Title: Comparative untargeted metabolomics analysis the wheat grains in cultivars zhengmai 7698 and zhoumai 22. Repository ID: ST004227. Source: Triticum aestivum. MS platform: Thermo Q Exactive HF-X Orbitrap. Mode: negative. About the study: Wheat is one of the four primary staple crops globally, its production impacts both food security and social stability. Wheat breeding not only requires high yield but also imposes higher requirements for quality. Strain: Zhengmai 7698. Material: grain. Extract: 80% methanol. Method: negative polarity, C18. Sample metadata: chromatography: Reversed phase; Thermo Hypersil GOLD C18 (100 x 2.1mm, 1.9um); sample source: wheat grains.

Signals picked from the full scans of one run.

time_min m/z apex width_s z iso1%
6.39 445.0115 3.8e6 53 - -
6.39 406.9956 3.7e6 46 - -
6.39 519.0270 3.6e6 34 - -
6.39 485.0246 3.2e6 43 - -
6.39 324.2181 3.0e6 4 - -
6.39 537.0178 3.0e6 40 - -
6.39 437.0049 2.9e6 71 - -
6.39 427.0022 2.9e6 65 - -
6.39 529.0309 2.9e6 39 - -
6.39 425.0051 2.8e6 59 - -
6.39 459.0088 2.7e6 61 - -
6.39 285.2072 2.5e6 6 - -
6.39 565.0117 2.3e6 42 - -
6.39 443.1665 2.2e6 4 - -
6.39 555.0084 2.2e6 43 - -
6.39 457.0307 2.1e6 62 - -
6.39 531.0278 2.0e6 44 - -
6.39 473.0247 2.0e6 69 - -
6.39 289.1808 2.0e6 4 - -
6.39 366.9836 1.9e6 51 - -
6.39 487.0016 1.9e6 52 - -
6.39 424.9862 1.8e6 41 - -
6.39 458.9894 1.8e6 57 - -
6.39 511.0025 1.7e6 54 - -
6.39 565.0511 1.7e6 32 - -
6.39 593.0463 1.6e6 29 - -
6.39 523.0404 1.4e6 39 - -
6.39 577.0112 1.2e6 28 - -
6.39 495.0454 1.2e6 24 - -
6.39 378.9826 1.2e6 35 - -
6.40 423.2369 5.1e6 11 1 26
6.40 417.0171 4.1e6 47 - -
6.40 439.0019 3.9e6 46 - -
6.40 375.0073 3.8e6 58 - -
6.40 505.0114 3.5e6 42 - -
6.40 429.0175 3.4e6 59 - -
6.40 387.0077 3.3e6 60 - -
6.40 449.0237 3.2e6 45 - -
6.40 430.9957 3.0e6 54 - -
6.40 409.0116 3.0e6 64 - -
6.40 547.0216 2.9e6 41 - -
6.40 543.3179 2.9e6 6 - -
6.40 551.0345 2.8e6 36 - -
6.40 428.9988 2.7e6 63 - -
6.40 452.9985 2.7e6 55 - -
6.40 500.9996 2.7e6 46 - -
6.40 511.0399 2.7e6 32 - -
6.40 461.0057 2.7e6 63 - -
6.40 311.2593 2.7e6 9 - -
6.40 495.0084 2.6e6 49 - -
6.40 533.0434 2.5e6 26 - -
6.40 579.0291 2.5e6 39 - -
6.40 479.0149 2.4e6 65 - -
6.40 488.9991 2.3e6 58 - -
6.40 464.9987 2.3e6 69 - -
6.40 491.0154 2.2e6 69 - -
6.40 545.0252 2.2e6 44 - -
6.40 517.0114 2.2e6 54 - -
6.40 456.9925 2.1e6 50 - -
6.40 442.9958 2.1e6 61 - -
6.40 513.0363 1.8e6 36 - -
6.40 509.0052 1.8e6 57 - -
6.40 543.0473 1.8e6 29 - -
6.40 356.9797 1.7e6 29 - -
6.40 553.0116 1.7e6 37 - -
6.40 577.0324 1.7e6 19 - -
6.40 601.0322 1.7e6 35 - -
6.40 567.0284 1.7e6 35 - -
6.40 427.2340 1.6e6 2 - -
6.40 512.9987 1.6e6 51 - -
6.40 502.9955 1.5e6 45 - -
6.40 535.0017 1.3e6 39 - -
6.40 491.2244 1.3e6 6 - -
6.40 505.0304 1.3e6 32 - -
6.40 439.0387 1.3e6 17 - -
6.41 341.0619 6.1e6 4 - -
6.41 251.0925 5.4e6 4 - -
6.41 273.0746 2.9e6 3 - -
6.41 533.0058 2.4e6 48 - -
6.41 409.0488 2.0e6 3 - -
6.41 421.0294 2.0e6 46 - -
6.41 390.9828 1.3e6 29 - -
6.42 179.1071 3.2e6 5 - -
6.42 475.0211 2.6e6 59 - -
6.42 597.0188 1.7e6 36 - -
6.42 389.2912 1.6e6 2 - -
6.43 355.2107 4.3e6 5 - -
6.43 296.9784 4.1e6 5 - -
6.43 310.2107 3.7e6 5 - -
6.43 629.0255 1.5e6 28 - -
6.44 355.0006 4.9e6 44 - -
6.44 419.0140 3.0e6 59 - -
6.44 487.3283 2.9e6 6 - -
6.44 499.0209 2.5e6 49 - -
6.44 401.0230 2.5e6 54 - -
6.44 567.3158 2.3e6 5 - -
6.44 493.0309 1.7e6 65 - -
6.44 549.0182 1.7e6 45 - -
6.44 475.0394 1.3e6 41 - -
6.44 591.0298 1.2e6 10 - -
